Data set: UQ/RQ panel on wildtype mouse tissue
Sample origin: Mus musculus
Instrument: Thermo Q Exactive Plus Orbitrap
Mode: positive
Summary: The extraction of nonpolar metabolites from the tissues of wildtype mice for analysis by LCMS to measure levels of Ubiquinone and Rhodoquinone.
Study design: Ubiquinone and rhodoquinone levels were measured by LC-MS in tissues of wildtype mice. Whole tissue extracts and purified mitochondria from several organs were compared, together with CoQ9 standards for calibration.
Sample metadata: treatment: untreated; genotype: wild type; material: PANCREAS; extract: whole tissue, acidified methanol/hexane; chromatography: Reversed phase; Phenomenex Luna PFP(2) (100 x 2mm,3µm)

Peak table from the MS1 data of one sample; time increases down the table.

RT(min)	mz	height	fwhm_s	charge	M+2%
9.76	829.000	4.8e4	3	-	-
9.76	812.047	4.7e4	2	-	-
9.76	841.992	4.0e4	2	-	-
9.76	830.459	3.4e4	1	-	-
9.76	940.479	3.3e4	1	-	-
9.76	815.408	2.3e4	1	-	-
9.76	808.005	2.2e4	1	-	-
9.76	827.996	2.0e4	6	-	-
9.76	851.449	4.9e4	2	-	-
9.76	863.458	4.2e4	1	-	-
9.76	908.496	3.6e4	1	-	-
9.76	878.986	3.5e4	1	-	-
9.76	781.005	3.4e4	2	-	-
9.76	839.971	3.3e4	2	-	-
9.76	830.552	2.7e4	1	-	-
9.76	985.417	2.5e4	2	-	-
9.76	888.967	2.5e4	1	-	-
9.76	780.001	2.4e4	8	-	-
9.76	708.516	1.7e4	1	-	-
9.77	853.985	4.2e4	1	-	-
9.77	775.524	3.1e4	2	-	-
9.77	886.974	2.8e4	2	-	-
9.77	820.012	2.8e4	2	-	-
9.77	610.336	2.0e4	6	-	-
9.77	717.412	1.9e4	3	-	-
9.77	853.469	5.2e4	2	-	-
9.77	934.518	4.5e4	2	-	-
9.77	824.461	4.0e4	2	-	-
9.77	785.011	3.9e4	2	-	-
9.77	905.473	3.3e4	1	1	-
9.77	829.990	3.0e4	1	-	-
9.77	743.543	2.7e4	6	-	-
9.77	787.636	2.7e4	1	-	-
9.77	922.493	2.5e4	1	-	-
9.77	762.994	2.4e4	3	-	-
9.77	764.234	5.1e4	16	-	-
9.77	928.581	3.8e4	5	-	-
9.77	881.984	3.2e4	3	1	-
9.77	844.994	2.9e4	2	-	-
9.77	911.515	2.7e4	1	-	-
9.77	859.975	2.6e4	1	-	-
9.77	858.975	2.3e4	2	-	-
9.77	787.014	1.9e4	1	-	-
9.77	925.513	5.2e4	9	-	-
9.77	782.809	4.9e4	8	-	-
9.77	864.995	4.1e4	2	-	-
9.77	810.026	3.7e4	3	-	-
9.77	797.011	3.5e4	4	-	-
9.78	801.021	5.0e4	2	-	-
9.78	953.474	4.4e4	1	-	-
9.78	792.004	3.4e4	2	-	-
9.78	760.463	3.0e4	4	-	-
9.78	736.568	2.8e4	7	-	-
9.78	798.532	2.8e4	1	-	-
9.78	921.505	2.7e4	3	-	-
9.78	871.992	2.6e4	2	-	-
9.78	663.336	2.0e4	5	-	-
9.78	626.203	1.8e4	4	-	-
9.78	770.985	1.6e4	2	-	-
9.78	866.981	3.1e4	1	-	-
9.78	836.987	2.8e4	1	-	-
9.78	676.512	2.7e4	8	-	-
9.78	932.456	2.7e4	2	-	-
9.78	954.465	2.7e4	2	-	-
9.78	663.343	1.8e4	2	-	-
9.78	806.027	5.0e4	1	-	-
9.78	909.543	5.0e4	1	-	-
9.78	719.542	3.2e4	15	-	-
9.78	813.026	3.1e4	2	-	-
9.78	819.462	2.7e4	1	-	-
9.78	804.025	2.6e4	5	-	-
9.78	796.025	2.2e4	1	-	-
9.78	672.506	2.1e4	9	-	-
9.78	817.430	2.0e4	3	-	-
9.78	779.588	3.3e4	1	-	-
9.78	630.630	1.8e4	4	-	-
9.79	720.560	4.1e4	19	-	-
9.79	842.460	3.4e4	2	-	-
9.79	798.013	2.4e4	2	-	-
9.79	801.011	5.1e4	3	-	-
9.79	697.487	3.3e4	8	-	-
9.79	655.565	3.5e4	15	-	-
9.79	814.029	3.3e4	3	-	-
9.79	641.359	1.7e4	2	-	-
9.79	969.372	4.1e4	3	-	-
9.79	871.473	3.8e4	5	-	-
9.79	731.611	3.6e4	8	-	-
9.79	973.428	3.3e4	3	-	-
9.79	971.436	3.1e4	3	-	-
9.79	863.439	2.8e4	1	-	-
9.79	961.432	2.3e4	1	-	-
9.79	721.577	1.7e4	7	-	-
9.80	828.546	5.3e4	2	-	-
9.80	917.472	4.8e4	5	-	-
9.80	793.679	3.2e4	10	-	-
9.80	711.518	3.1e4	27	-	-
9.80	912.438	3.0e4	2	-	-
9.80	787.622	2.7e4	5	-	-
9.80	840.443	2.7e4	1	-	-
9.80	835.454	2.6e4	1	-	-
